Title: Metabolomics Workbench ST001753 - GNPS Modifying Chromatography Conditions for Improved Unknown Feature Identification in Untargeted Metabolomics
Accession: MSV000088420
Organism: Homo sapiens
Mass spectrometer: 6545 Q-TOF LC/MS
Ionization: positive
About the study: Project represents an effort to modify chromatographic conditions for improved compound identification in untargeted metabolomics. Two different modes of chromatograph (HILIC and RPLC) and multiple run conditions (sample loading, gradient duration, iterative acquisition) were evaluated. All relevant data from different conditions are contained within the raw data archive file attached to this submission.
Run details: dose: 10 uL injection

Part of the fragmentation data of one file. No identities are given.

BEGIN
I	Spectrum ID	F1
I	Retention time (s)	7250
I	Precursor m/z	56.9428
peak|Ion m/z|intensity [%]
1|57.054|5
2|56.965|33
3|56.942|45
4|56.079|1
5|56.050|20
6|55.935|100
END

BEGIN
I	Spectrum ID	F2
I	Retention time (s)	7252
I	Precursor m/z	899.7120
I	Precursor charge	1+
peak|Ion m/z|intensity [%]
1|899.708|100
2|46.066|58
END

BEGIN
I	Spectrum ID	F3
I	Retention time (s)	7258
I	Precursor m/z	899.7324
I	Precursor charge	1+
peak|Ion m/z|intensity [%]
1|46.065|100
END

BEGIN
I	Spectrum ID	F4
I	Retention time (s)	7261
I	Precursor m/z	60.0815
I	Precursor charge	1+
peak|Ion m/z|intensity [%]
1|60.081|15
2|45.058|24
3|44.050|100
4|43.018|4
END

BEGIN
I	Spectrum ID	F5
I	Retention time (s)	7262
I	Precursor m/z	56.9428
peak|Ion m/z|intensity [%]
1|56.942|100
2|54.937|2
3|41.038|1
END

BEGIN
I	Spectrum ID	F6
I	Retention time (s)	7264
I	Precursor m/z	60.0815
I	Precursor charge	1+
peak|Ion m/z|intensity [%]
1|60.081|20
2|45.058|27
3|44.050|100
4|43.029|7
5|43.018|10
END

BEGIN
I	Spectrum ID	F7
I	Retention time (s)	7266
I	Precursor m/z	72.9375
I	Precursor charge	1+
peak|Ion m/z|intensity [%]
1|72.937|100
2|58.040|3
3|55.935|61
4|45.034|15
5|44.050|3
END

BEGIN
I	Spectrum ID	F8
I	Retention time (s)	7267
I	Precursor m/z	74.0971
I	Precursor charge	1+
peak|Ion m/z|intensity [%]
1|74.096|21
2|46.066|100
3|45.058|5
4|44.050|33
END

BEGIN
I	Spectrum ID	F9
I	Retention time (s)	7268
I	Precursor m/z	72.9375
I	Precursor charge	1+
peak|Ion m/z|intensity [%]
1|72.937|100
2|55.935|88
3|45.033|11
4|44.050|10
5|44.015|6
6|43.019|8
7|41.038|7
END

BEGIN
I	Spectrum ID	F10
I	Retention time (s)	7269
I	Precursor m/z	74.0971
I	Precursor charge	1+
peak|Ion m/z|intensity [%]
1|74.097|18
2|46.066|100
3|44.050|35
END

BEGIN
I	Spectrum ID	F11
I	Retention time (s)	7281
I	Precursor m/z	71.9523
peak|Ion m/z|intensity [%]
1|71.952|100
2|70.064|5
3|57.057|30
4|56.050|7
5|55.957|16
6|55.933|12
7|44.050|52
8|43.952|21
9|43.054|8
10|42.034|20
11|40.286|2
12|40.276|3
END

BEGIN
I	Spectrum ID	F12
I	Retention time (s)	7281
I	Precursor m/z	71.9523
peak|Ion m/z|intensity [%]
1|71.952|100
2|55.957|11
3|55.934|11
4|44.050|56
5|43.040|3
6|43.029|8
7|42.035|38
END

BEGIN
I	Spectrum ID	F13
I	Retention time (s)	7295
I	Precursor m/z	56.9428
peak|Ion m/z|intensity [%]
1|56.942|100
2|41.038|4
END

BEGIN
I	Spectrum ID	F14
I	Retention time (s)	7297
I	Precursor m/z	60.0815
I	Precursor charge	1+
peak|Ion m/z|intensity [%]
1|60.081|28
2|45.058|30
3|44.050|100
END

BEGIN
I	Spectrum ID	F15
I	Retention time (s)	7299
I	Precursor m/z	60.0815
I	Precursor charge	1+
peak|Ion m/z|intensity [%]
1|60.080|12
2|45.058|39
3|44.050|100
4|43.028|6
5|43.018|20
END

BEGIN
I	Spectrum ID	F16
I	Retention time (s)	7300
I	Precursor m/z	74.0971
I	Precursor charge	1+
peak|Ion m/z|intensity [%]
1|74.097|15
2|46.066|100
3|45.058|6
4|44.050|45
END

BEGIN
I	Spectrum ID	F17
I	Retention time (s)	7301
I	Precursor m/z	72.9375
peak|Ion m/z|intensity [%]
1|72.937|100
2|56.049|3
3|55.935|62
4|45.034|12
5|45.015|5
6|44.050|6
7|43.019|8
END

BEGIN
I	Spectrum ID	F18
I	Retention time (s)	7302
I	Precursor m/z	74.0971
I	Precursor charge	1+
peak|Ion m/z|intensity [%]
1|74.097|14
2|46.066|100
3|44.050|36
END

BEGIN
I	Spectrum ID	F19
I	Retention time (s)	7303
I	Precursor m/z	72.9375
peak|Ion m/z|intensity [%]
1|72.937|100
2|55.935|81
3|46.066|5
4|45.034|15
5|44.050|6
END

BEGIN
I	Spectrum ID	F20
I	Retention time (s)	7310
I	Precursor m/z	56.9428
peak|Ion m/z|intensity [%]
1|57.005|1
2|56.965|17
3|56.942|29
4|56.050|5
5|55.965|1
6|55.935|100
END

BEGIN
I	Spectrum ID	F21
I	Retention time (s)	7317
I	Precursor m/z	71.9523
peak|Ion m/z|intensity [%]
1|71.952|100
2|57.058|2
3|56.050|17
4|55.957|15
5|55.934|4
6|44.050|46
7|42.034|21
8|41.038|4
END

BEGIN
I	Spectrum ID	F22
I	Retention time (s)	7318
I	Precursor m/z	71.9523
peak|Ion m/z|intensity [%]
1|71.952|100
2|56.049|15
3|55.957|43
4|55.935|14
5|44.050|40
6|42.033|20
END

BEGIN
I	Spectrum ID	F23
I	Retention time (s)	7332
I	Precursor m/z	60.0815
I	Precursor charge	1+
peak|Ion m/z|intensity [%]
1|60.081|10
2|45.058|34
3|44.050|100
END

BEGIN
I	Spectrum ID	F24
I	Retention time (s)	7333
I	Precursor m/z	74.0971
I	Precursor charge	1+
peak|Ion m/z|intensity [%]
1|74.097|22
2|46.066|100
3|45.058|4
4|44.050|48
END

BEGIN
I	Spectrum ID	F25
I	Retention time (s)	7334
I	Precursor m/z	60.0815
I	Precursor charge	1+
peak|Ion m/z|intensity [%]
1|60.081|23
2|45.058|25
3|44.050|100
4|43.018|4
5|42.034|5
END

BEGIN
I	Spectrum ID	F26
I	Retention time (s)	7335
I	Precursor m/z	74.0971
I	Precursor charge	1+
peak|Ion m/z|intensity [%]
1|74.097|17
2|46.066|100
3|45.057|4
4|44.050|32
END

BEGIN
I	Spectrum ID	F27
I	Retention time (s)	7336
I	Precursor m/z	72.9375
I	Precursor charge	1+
peak|Ion m/z|intensity [%]
1|72.937|100
2|55.935|96
3|46.065|7
4|45.034|28
5|43.019|7
6|42.034|7
7|41.039|11
END

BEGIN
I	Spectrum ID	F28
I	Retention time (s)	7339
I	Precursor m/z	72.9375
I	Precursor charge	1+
peak|Ion m/z|intensity [%]
1|72.937|100
2|55.935|90
3|45.034|25
4|44.049|6
5|43.019|7
END

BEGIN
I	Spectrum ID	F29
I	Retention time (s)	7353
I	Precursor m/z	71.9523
peak|Ion m/z|intensity [%]
1|71.952|100
2|70.130|2
3|70.064|8
4|56.049|6
5|55.957|11
6|55.934|3
7|55.054|7
8|44.050|38
9|42.035|11
END

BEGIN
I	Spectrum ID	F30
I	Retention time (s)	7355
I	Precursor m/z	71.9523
peak|Ion m/z|intensity [%]
1|71.952|100
2|57.058|19
3|56.051|2
4|55.957|22
5|55.934|2
6|44.050|28
7|43.952|1
8|42.034|13
9|41.039|7
10|40.339|1
END

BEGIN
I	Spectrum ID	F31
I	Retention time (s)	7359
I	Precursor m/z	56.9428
peak|Ion m/z|intensity [%]
1|56.943|100
2|41.040|9
END

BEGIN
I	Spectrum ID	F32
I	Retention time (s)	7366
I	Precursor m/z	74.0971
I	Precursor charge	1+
peak|Ion m/z|intensity [%]
1|74.096|13
2|46.065|100
3|45.058|6
4|44.050|38
END

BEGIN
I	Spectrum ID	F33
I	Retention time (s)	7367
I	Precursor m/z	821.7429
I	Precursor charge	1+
peak|Ion m/z|intensity [%]
1|821.741|38
2|604.535|5
3|577.514|10
4|576.505|86
5|575.502|28
6|550.489|14
7|549.479|11
8|548.474|100
9|547.470|41
10|525.475|8
11|524.474|100
12|523.471|70
13|522.460|11
14|521.458|6
15|264.239|8
16|263.238|6
END

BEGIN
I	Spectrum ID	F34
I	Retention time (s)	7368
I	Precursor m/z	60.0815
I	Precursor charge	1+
peak|Ion m/z|intensity [%]
1|60.081|19
2|45.058|24
3|44.050|100
END

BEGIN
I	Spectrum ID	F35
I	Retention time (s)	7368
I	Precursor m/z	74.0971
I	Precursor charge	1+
peak|Ion m/z|intensity [%]
1|74.096|26
2|46.066|100
3|45.058|5
4|44.050|39
END

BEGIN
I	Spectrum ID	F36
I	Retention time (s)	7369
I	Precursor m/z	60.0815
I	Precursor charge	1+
peak|Ion m/z|intensity [%]
1|60.081|14
2|45.058|39
3|44.050|100
4|43.018|6
END

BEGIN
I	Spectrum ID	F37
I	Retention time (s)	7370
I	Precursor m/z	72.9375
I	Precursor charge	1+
peak|Ion m/z|intensity [%]
1|72.937|99
2|55.934|100
3|46.067|8
4|45.034|27
5|44.049|5
6|43.017|4
7|41.038|7
END

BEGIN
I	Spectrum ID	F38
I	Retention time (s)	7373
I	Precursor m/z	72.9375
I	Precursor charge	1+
peak|Ion m/z|intensity [%]
1|72.937|100
2|57.034|6
3|55.934|77
4|45.034|12
END

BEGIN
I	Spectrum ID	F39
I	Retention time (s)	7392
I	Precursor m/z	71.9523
peak|Ion m/z|intensity [%]
1|71.951|100
2|57.089|1
3|57.058|17
4|56.048|3
5|55.957|6
6|55.934|4
7|44.049|6
8|42.035|12
9|40.394|2
END

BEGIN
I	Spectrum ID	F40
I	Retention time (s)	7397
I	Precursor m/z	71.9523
peak|Ion m/z|intensity [%]
1|71.952|100
2|56.119|2
3|56.048|2
4|55.957|15
5|55.935|4
6|44.130|1
7|44.050|12
8|42.035|19
9|40.501|2
10|40.246|3
11|40.055|2
END

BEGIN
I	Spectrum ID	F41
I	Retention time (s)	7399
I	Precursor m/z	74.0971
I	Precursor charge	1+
peak|Ion m/z|intensity [%]
1|74.096|17
2|46.065|100
3|45.058|5
4|44.050|30
END

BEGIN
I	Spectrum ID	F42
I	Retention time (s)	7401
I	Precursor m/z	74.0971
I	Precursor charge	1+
peak|Ion m/z|intensity [%]
1|74.097|22
2|46.066|100
3|45.058|5
4|44.050|37
END

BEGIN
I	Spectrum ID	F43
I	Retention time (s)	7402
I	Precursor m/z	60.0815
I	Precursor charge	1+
peak|Ion m/z|intensity [%]
1|60.081|14
2|45.058|38
3|44.050|100
4|43.018|10
5|42.035|7
END

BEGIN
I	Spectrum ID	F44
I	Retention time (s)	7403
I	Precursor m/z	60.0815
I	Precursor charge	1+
peak|Ion m/z|intensity [%]
1|60.080|8
2|45.058|31
3|44.050|100
END

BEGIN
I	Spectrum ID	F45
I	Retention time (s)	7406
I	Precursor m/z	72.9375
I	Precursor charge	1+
peak|Ion m/z|intensity [%]
1|72.937|100
2|55.935|86
3|45.034|27
4|43.018|5
5|41.040|4
END

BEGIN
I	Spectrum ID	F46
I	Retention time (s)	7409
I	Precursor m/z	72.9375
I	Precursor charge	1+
peak|Ion m/z|intensity [%]
1|72.937|94
2|57.059|8
3|55.935|100
4|45.034|27
5|43.018|20
6|41.038|10
END

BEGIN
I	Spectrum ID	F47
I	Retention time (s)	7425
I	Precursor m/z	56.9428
peak|Ion m/z|intensity [%]
1|57.192|3
2|57.052|4
3|56.964|15
4|56.942|24
5|56.437|1
6|56.049|5
7|55.935|100
END

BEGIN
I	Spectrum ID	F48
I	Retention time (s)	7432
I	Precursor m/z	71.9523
peak|Ion m/z|intensity [%]
1|71.952|100
2|57.058|19
3|55.933|3
4|53.038|2
5|44.050|40
6|44.012|4
7|42.034|24
END

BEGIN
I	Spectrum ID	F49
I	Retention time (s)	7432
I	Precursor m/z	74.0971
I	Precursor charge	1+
peak|Ion m/z|intensity [%]
1|74.096|30
2|46.065|100
3|45.057|6
4|44.050|39
END

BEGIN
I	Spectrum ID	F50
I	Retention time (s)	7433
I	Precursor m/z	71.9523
peak|Ion m/z|intensity [%]
1|71.951|100
2|70.066|14
3|57.056|8
4|56.049|9
5|55.955|3
6|55.934|12
7|44.050|25
8|42.036|15
END

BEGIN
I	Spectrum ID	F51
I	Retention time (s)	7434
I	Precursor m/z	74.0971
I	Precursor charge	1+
peak|Ion m/z|intensity [%]
1|74.097|21
2|46.066|100
3|44.050|36
END
